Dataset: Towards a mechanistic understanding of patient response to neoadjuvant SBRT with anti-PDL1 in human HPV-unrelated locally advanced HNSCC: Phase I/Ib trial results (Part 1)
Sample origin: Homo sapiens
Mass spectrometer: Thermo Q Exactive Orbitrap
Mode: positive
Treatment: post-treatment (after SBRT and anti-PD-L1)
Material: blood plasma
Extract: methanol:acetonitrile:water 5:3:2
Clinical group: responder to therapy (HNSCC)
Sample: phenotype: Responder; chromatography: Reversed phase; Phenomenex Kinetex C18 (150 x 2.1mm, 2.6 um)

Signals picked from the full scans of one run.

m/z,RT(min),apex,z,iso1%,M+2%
829.553,2.72,1.5e4,-,-,-
67.030,2.72,1.0e4,-,-,-
110.035,2.72,8.7e3,-,-,-
159.084,2.72,7.5e3,-,-,-
538.149,2.73,8.9e3,-,-,-
554.175,2.74,7.9e4,1,51,34
394.352,2.74,2.7e4,-,-,-
526.431,2.74,2.1e4,-,-,-
840.524,2.74,1.9e4,-,-,-
356.069,2.74,1.1e4,-,-,-
750.590,2.74,9.9e3,-,-,-
182.081,2.74,8.9e3,-,-,-
281.247,2.75,2.9e4,-,-,-
813.618,2.75,1.2e4,-,-,-
735.572,2.75,4.7e4,-,-,-
145.985,2.75,1.3e4,-,-,-
136.112,2.75,1.2e4,-,-,-
132.987,2.75,1.1e4,-,-,-
281.051,2.75,9.1e3,-,-,-
748.583,2.76,7.5e4,-,-,-
758.568,2.76,5.4e4,-,-,-
312.362,2.76,4.4e4,-,-,-
720.553,2.76,4.2e4,-,-,-
794.566,2.76,2.4e4,1,80,-
757.555,2.76,2.4e4,-,-,-
805.554,2.76,2.3e4,-,-,-
752.558,2.76,1.3e4,-,-,-
465.128,2.76,1.1e4,-,-,-
145.097,2.77,8.3e3,-,-,-
104.107,2.78,3.1e5,-,-,-
80.949,2.78,1.4e5,-,-,-
70.041,2.78,7.6e3,-,-,-
83.040,2.79,2.5e4,-,-,-
544.338,2.79,2.2e4,-,-,-
866.538,2.79,1.1e4,-,-,-
226.216,2.79,1.0e4,-,-,-
747.572,2.79,6.7e4,-,-,-
703.574,2.79,4.2e4,-,-,-
785.651,2.79,1.3e4,-,-,-
158.964,2.79,1.2e4,-,-,-
100.113,2.79,1.1e4,-,-,-
140.036,2.79,9.8e3,-,-,-
269.226,2.80,7.6e4,-,-,-
122.097,2.80,2.6e4,-,-,-
83.082,2.80,2.5e4,-,-,-
763.594,2.80,2.0e4,-,-,-
785.584,2.80,2.0e4,-,-,-
789.615,2.80,1.9e4,-,-,-
721.556,2.80,1.9e4,-,-,-
813.682,2.80,1.8e4,-,-,-
725.556,2.80,1.2e4,-,-,-
227.154,2.80,1.2e4,-,-,-
267.268,2.80,1.0e4,-,-,-
115.070,2.80,8.9e3,-,-,-
112.095,2.80,8.8e3,-,-,-
192.088,2.81,9.2e3,-,-,-
118.065,2.81,1.5e4,-,-,-
86.037,2.82,1.0e4,-,-,-
797.585,2.84,1.3e4,-,-,-
595.135,2.84,1.2e4,-,-,-
630.192,2.84,1.2e4,-,-,-
756.551,2.84,4.5e4,-,-,-
771.571,2.84,1.6e4,-,-,-
811.667,2.84,1.3e4,-,-,-
281.165,2.84,9.9e3,-,-,-
83.487,2.85,2.3e4,-,-,-
198.107,2.85,1.9e4,-,-,-
281.051,2.85,1.6e4,-,-,-
196.119,2.85,1.4e4,-,-,-
230.103,2.85,1.2e4,-,-,-
219.107,2.85,1.2e4,-,-,-
269.211,2.85,1.2e4,-,-,-
178.080,2.85,1.1e4,-,-,-
224.067,2.85,1.1e4,-,-,-
429.088,2.85,1.0e4,-,-,-
151.087,2.85,9.3e3,-,-,-
112.896,2.86,1.7e4,-,-,-
152.071,2.86,1.6e4,-,-,-
166.086,2.86,1.1e4,-,-,-
72.058,2.86,8.7e3,-,-,-
133.076,2.86,8.0e3,-,-,-
107.048,2.87,1.1e4,-,-,-
268.263,2.88,1.7e4,-,-,-
669.174,2.88,1.2e4,-,-,-
256.263,2.89,2.1e4,-,-,-
147.079,2.89,1.5e4,-,-,-
245.114,2.89,1.1e4,-,-,-
124.076,2.89,1.0e4,-,-,-
86.072,2.89,1.0e4,-,-,-
180.113,2.89,8.8e3,-,-,-
87.045,2.90,1.2e4,-,-,-
158.056,2.90,1.2e4,-,-,-
125.035,2.90,9.4e3,-,-,-
73.049,2.90,1.8e4,-,-,-
521.420,2.90,1.5e4,-,-,-
125.084,2.90,1.4e4,-,-,-
160.097,2.90,1.2e4,-,-,-
182.081,2.90,1.1e4,-,-,-
145.097,2.90,9.7e3,-,-,-
115.070,2.90,8.3e3,-,-,-
369.351,2.91,2.6e4,-,-,-
131.533,2.91,1.3e4,-,-,-
830.562,2.91,9.2e3,-,-,-
96.922,2.92,2.1e4,-,-,-
121.975,2.92,1.9e4,-,-,-
154.134,2.92,1.7e4,-,-,-
282.279,2.92,1.5e4,-,-,-
88.096,2.92,7.7e3,-,-,-
537.166,2.92,8.9e3,-,-,-
94.041,2.93,1.0e4,-,-,-
113.060,2.94,5.0e4,-,-,-
85.068,2.94,2.1e4,-,-,-
469.388,2.94,1.3e4,-,-,-
86.037,2.94,1.6e4,-,-,-
99.044,2.94,1.5e4,-,-,-
126.074,2.94,1.3e4,-,-,-
127.074,2.94,1.1e4,-,-,-
117.022,2.94,1.1e4,-,-,-
90.092,2.94,1.1e4,-,-,-
148.074,2.94,1.1e4,-,-,-
172.097,2.94,1.1e4,-,-,-
134.045,2.94,1.1e4,-,-,-
109.102,2.94,9.9e3,-,-,-
785.583,2.94,8.6e3,-,-,-
166.080,2.94,8.3e3,-,-,-
168.113,2.95,1.4e4,-,-,-
70.030,2.95,1.1e4,-,-,-
140.035,2.96,8.4e3,-,-,-
786.600,2.97,3.3e5,1,50,18
782.567,2.97,3.2e5,1,55,20
746.569,2.97,1.6e5,1,58,-
808.582,2.97,1.6e5,1,43,-
806.568,2.97,1.3e5,1,59,-
520.339,2.97,1.1e5,1,25,-
734.568,2.97,1.1e5,-,-,-
774.599,2.97,9.5e4,1,45,-
369.351,2.97,9.0e4,-,-,-
772.584,2.97,8.4e4,-,-,-
748.583,2.97,7.9e4,1,45,-
758.568,2.97,5.8e4,-,-,-
780.551,2.97,5.2e4,1,43,-
768.551,2.97,5.1e4,-,-,-
720.553,2.97,4.6e4,-,-,-
804.551,2.97,4.3e4,1,44,-
522.355,2.97,4.2e4,-,-,-
537.166,2.97,3.4e4,-,-,-
542.321,2.97,3.2e4,-,-,-
812.615,2.97,3.1e4,-,-,-
796.581,2.97,2.9e4,-,-,-
757.555,2.97,2.6e4,-,-,-
828.550,2.97,2.4e4,-,-,-
236.998,2.97,2.4e4,-,-,-
795.572,2.97,2.4e4,-,-,-
538.165,2.97,2.3e4,-,-,-
254.248,2.97,2.1e4,-,-,-
771.571,2.97,2.0e4,-,-,-
840.524,2.97,1.8e4,-,-,-
130.098,2.97,1.8e4,-,-,-
240.232,2.97,1.7e4,-,-,-
798.539,2.97,1.5e4,-,-,-
164.118,2.97,1.5e4,-,-,-
160.080,2.97,1.4e4,-,-,-
100.087,2.97,1.3e4,-,-,-
181.145,2.97,1.1e4,-,-,-
794.565,2.98,2.2e4,-,-,-
701.558,2.98,2.1e4,-,-,-
150.086,2.98,1.6e4,-,-,-
281.247,2.98,1.5e4,-,-,-
115.076,2.98,1.2e4,-,-,-
245.114,2.99,1.7e4,-,-,-
234.098,2.99,1.7e4,-,-,-
178.097,2.99,1.6e4,-,-,-
72.058,2.99,1.5e4,-,-,-
142.050,2.99,1.4e4,-,-,-
465.128,2.99,1.4e4,-,-,-
297.242,2.99,1.2e4,-,-,-
196.119,2.99,1.2e4,-,-,-
148.050,2.99,1.0e4,-,-,-
226.180,3.00,1.3e5,-,-,-
228.196,3.00,8.2e4,-,-,-
408.308,3.00,7.7e4,-,-,-
209.153,3.00,6.0e4,-,-,-
244.190,3.00,3.7e4,-,-,-
173.132,3.00,2.9e4,-,-,-
198.185,3.00,2.4e4,-,-,-
191.143,3.00,2.3e4,-,-,-
431.384,3.00,2.0e4,-,-,-
197.067,3.01,1.6e4,-,-,-
156.065,3.01,1.6e4,-,-,-
122.035,3.01,1.3e4,-,-,-
137.065,3.01,1.2e4,-,-,-
132.066,3.01,1.2e4,-,-,-
147.079,3.03,2.1e4,-,-,-
281.052,3.03,1.4e4,-,-,-
83.082,3.04,2.4e4,-,-,-
99.069,3.04,1.4e4,-,-,-
111.092,3.05,2.1e5,-,-,-
536.165,3.05,6.7e4,-,-,-
82.638,3.05,3.4e4,-,-,-
83.487,3.05,3.3e4,-,-,-
86.037,3.05,1.9e4,-,-,-
126.074,3.05,1.9e4,-,-,-
157.097,3.05,1.3e4,-,-,-
181.145,3.05,1.0e4,-,-,-
123.079,3.05,5.9e4,-,-,-
168.113,3.05,1.7e4,-,-,-
170.096,3.05,1.3e4,-,-,-
113.060,3.06,7.6e4,-,-,-
159.113,3.06,2.1e4,-,-,-
87.045,3.06,1.6e4,-,-,-
106.053,3.06,1.3e4,-,-,-
228.196,3.07,8.2e4,-,-,-
161.078,3.07,2.2e4,-,-,-
230.103,3.07,2.0e4,-,-,-
135.075,3.07,1.9e4,-,-,-
178.080,3.07,1.8e4,-,-,-
239.133,3.07,1.7e4,-,-,-
114.079,3.07,1.5e4,-,-,-
114.043,3.07,1.5e4,-,-,-
269.211,3.07,1.4e4,-,-,-
243.099,3.07,1.4e4,-,-,-
207.033,3.07,1.2e4,-,-,-
110.080,3.07,1.2e4,-,-,-
85.068,3.08,2.4e4,-,-,-
164.093,3.08,1.9e4,-,-,-
113.091,3.08,1.6e4,-,-,-
166.080,3.08,1.6e4,-,-,-
76.059,3.08,1.5e4,-,-,-
109.102,3.08,1.4e4,-,-,-
142.110,3.08,1.3e4,-,-,-
140.126,3.08,1.3e4,-,-,-
137.107,3.08,1.2e4,-,-,-
215.104,3.08,1.6e4,-,-,-
201.096,3.08,1.2e4,-,-,-
84.045,3.09,3.1e5,-,-,-
176.082,3.09,1.9e4,-,-,-
127.074,3.09,1.8e4,-,-,-
170.081,3.09,1.4e4,-,-,-
390.112,3.09,1.4e4,-,-,-
108.064,3.09,1.3e4,-,-,-
167.930,3.09,1.2e4,-,-,-
761.587,3.10,2.0e5,-,-,-
783.570,3.10,9.8e4,-,-,-
806.568,3.10,7.7e4,-,-,-
747.572,3.10,5.0e4,-,-,-
772.584,3.10,4.3e4,-,-,-
374.098,3.10,1.6e4,-,-,-
794.565,3.10,1.5e4,-,-,-
100.053,3.10,1.4e4,-,-,-
774.599,3.10,5.8e4,-,-,-
748.583,3.10,5.0e4,1,44,-
788.609,3.10,4.5e4,-,-,-
735.572,3.10,4.5e4,-,-,-
758.568,3.10,4.0e4,-,-,-
703.573,3.10,3.1e4,-,-,-
769.554,3.10,2.4e4,-,-,-
696.649,3.10,2.2e4,-,-,-
828.549,3.10,2.2e4,-,-,-
770.564,3.10,2.1e4,-,-,-
757.554,3.10,2.0e4,-,-,-
202.072,3.10,1.9e4,-,-,-
812.614,3.10,1.9e4,-,-,-
732.553,3.10,1.8e4,-,-,-
840.524,3.10,1.8e4,-,-,-
100.113,3.10,1.2e4,-,-,-
113.060,3.11,7.1e4,-,-,-
154.093,3.11,1.6e4,-,-,-
281.247,3.11,1.4e4,-,-,-
146.117,3.11,6.4e4,-,-,-
108.081,3.11,2.9e4,-,-,-
122.925,3.11,2.8e4,-,-,-
122.097,3.11,2.5e4,-,-,-
150.128,3.11,2.1e4,-,-,-
555.176,3.11,1.9e4,-,-,-
241.074,3.11,1.5e4,-,-,-
268.263,3.11,1.5e4,-,-,-
628.194,3.13,8.3e4,1,60,37
150.085,3.14,2.0e4,-,-,-
164.069,3.14,1.4e4,-,-,-
131.082,3.15,1.4e5,-,-,-
127.106,3.15,2.8e4,-,-,-
134.045,3.15,2.6e4,-,-,-
366.373,3.15,2.4e4,-,-,-
197.067,3.15,2.4e4,-,-,-
234.098,3.15,2.3e4,-,-,-
245.114,3.15,2.1e4,-,-,-
224.067,3.15,2.0e4,-,-,-
107.048,3.15,1.9e4,-,-,-
86.084,3.15,1.8e4,-,-,-
127.062,3.15,1.7e4,-,-,-
160.097,3.15,1.6e4,-,-,-
111.044,3.15,1.6e4,-,-,-
231.135,3.15,1.5e4,-,-,-
166.134,3.15,1.5e4,-,-,-
141.079,3.15,1.2e5,-,-,-
87.081,3.15,1.1e5,-,-,-
155.093,3.15,4.9e4,-,-,-
171.076,3.15,4.1e4,-,-,-
97.053,3.15,3.6e4,-,-,-
69.071,3.15,3.1e4,-,-,-
101.048,3.15,2.6e4,-,-,-
86.037,3.15,2.3e4,-,-,-
170.081,3.15,1.9e4,-,-,-
110.080,3.15,1.8e4,-,-,-
129.046,3.15,1.7e4,-,-,-
71.025,3.15,1.7e4,-,-,-
94.041,3.15,1.5e4,-,-,-
158.117,3.15,1.5e4,-,-,-
206.140,3.15,1.4e4,-,-,-
281.052,3.15,1.4e4,-,-,-
115.095,3.15,1.4e4,-,-,-
142.050,3.16,1.8e4,-,-,-
142.110,3.16,1.7e4,-,-,-
72.058,3.16,1.6e4,-,-,-
148.050,3.16,1.4e4,-,-,-
119.046,3.16,1.2e4,-,-,-
137.095,3.16,1.0e4,-,-,-
186.131,3.16,1.5e4,-,-,-
157.097,3.17,1.2e4,-,-,-
595.156,3.18,2.2e4,-,-,-
248.059,3.18,1.8e4,-,-,-
786.600,3.20,2.1e5,-,-,-
430.380,3.20,1.4e5,1,26,-
340.393,3.20,6.9e4,-,-,-
807.571,3.20,3.8e4,-,-,-
83.041,3.20,3.4e4,-,-,-
83.082,3.20,3.2e4,-,-,-
445.367,3.20,2.9e4,-,-,-
254.248,3.20,2.5e4,-,-,-
770.563,3.20,2.3e4,-,-,-
555.176,3.20,2.3e4,-,-,-
161.078,3.20,1.8e4,-,-,-
391.284,3.20,1.5e4,-,-,-
104.107,3.20,3.3e5,-,-,-
219.107,3.20,2.0e4,-,-,-
828.550,3.20,1.9e4,-,-,-
775.601,3.20,1.9e4,-,-,-
781.555,3.20,1.9e4,-,-,-
156.113,3.20,1.8e4,-,-,-
749.586,3.20,1.7e4,-,-,-
227.154,3.20,1.5e4,-,-,-
151.069,3.21,1.5e4,-,-,-
113.060,3.22,4.8e4,-,-,-
122.035,3.22,2.0e4,-,-,-
611.167,3.23,2.3e4,-,-,-
84.045,3.23,3.4e5,-,-,-
114.092,3.23,2.0e5,-,-,-
411.265,3.23,5.4e4,-,-,-
429.372,3.23,4.5e4,-,-,-
82.639,3.23,4.0e4,-,-,-
83.486,3.23,3.8e4,-,-,-
142.050,3.23,2.4e4,-,-,-
113.091,3.23,2.0e4,-,-,-
206.067,3.23,1.7e4,-,-,-
94.041,3.23,1.7e4,-,-,-
168.065,3.23,1.7e4,-,-,-
281.052,3.23,1.7e4,-,-,-
108.064,3.23,1.5e4,-,-,-
268.263,3.23,1.4e4,-,-,-
264.090,3.24,2.7e4,-,-,-
100.087,3.24,2.0e4,-,-,-
160.080,3.24,1.5e4,-,-,-
484.355,3.25,5.2e4,1,30,-
236.114,3.25,1.9e4,-,-,-
770.564,3.25,1.8e4,-,-,-
223.988,3.26,2.9e4,-,-,-
259.130,3.26,2.5e4,-,-,-
243.099,3.26,2.1e4,-,-,-
105.091,3.26,9.5e4,-,-,-
82.638,3.26,3.5e4,-,-,-
83.487,3.26,3.5e4,-,-,-
164.095,3.26,1.8e4,-,-,-
256.263,3.26,1.7e4,-,-,-
128.107,3.27,4.6e4,-,-,-
224.067,3.27,1.9e4,-,-,-
146.118,3.27,6.5e4,-,-,-
772.584,3.27,5.6e4,-,-,-
431.352,3.27,4.2e4,-,-,-
522.355,3.27,3.1e4,-,-,-
749.587,3.27,2.4e4,-,-,-
236.998,3.27,2.3e4,-,-,-
794.564,3.27,2.2e4,-,-,-
227.154,3.27,2.1e4,-,-,-
85.053,3.28,2.7e4,-,-,-
85.048,3.28,2.5e4,-,-,-
132.066,3.28,2.1e4,-,-,-
159.076,3.29,2.1e5,-,-,-
224.062,3.29,6.4e4,-,-,-
110.060,3.29,4.8e4,-,-,-
129.055,3.29,4.0e4,-,-,-
122.097,3.29,3.0e4,-,-,-
154.086,3.29,2.9e4,-,-,-
464.131,3.29,2.8e4,-,-,-
86.037,3.29,2.4e4,-,-,-
99.044,3.29,2.2e4,-,-,-
157.097,3.29,2.1e4,-,-,-
156.065,3.29,2.0e4,-,-,-
199.180,3.29,1.8e4,-,-,-
115.076,3.29,1.8e4,-,-,-
113.060,3.29,7.7e4,-,-,-
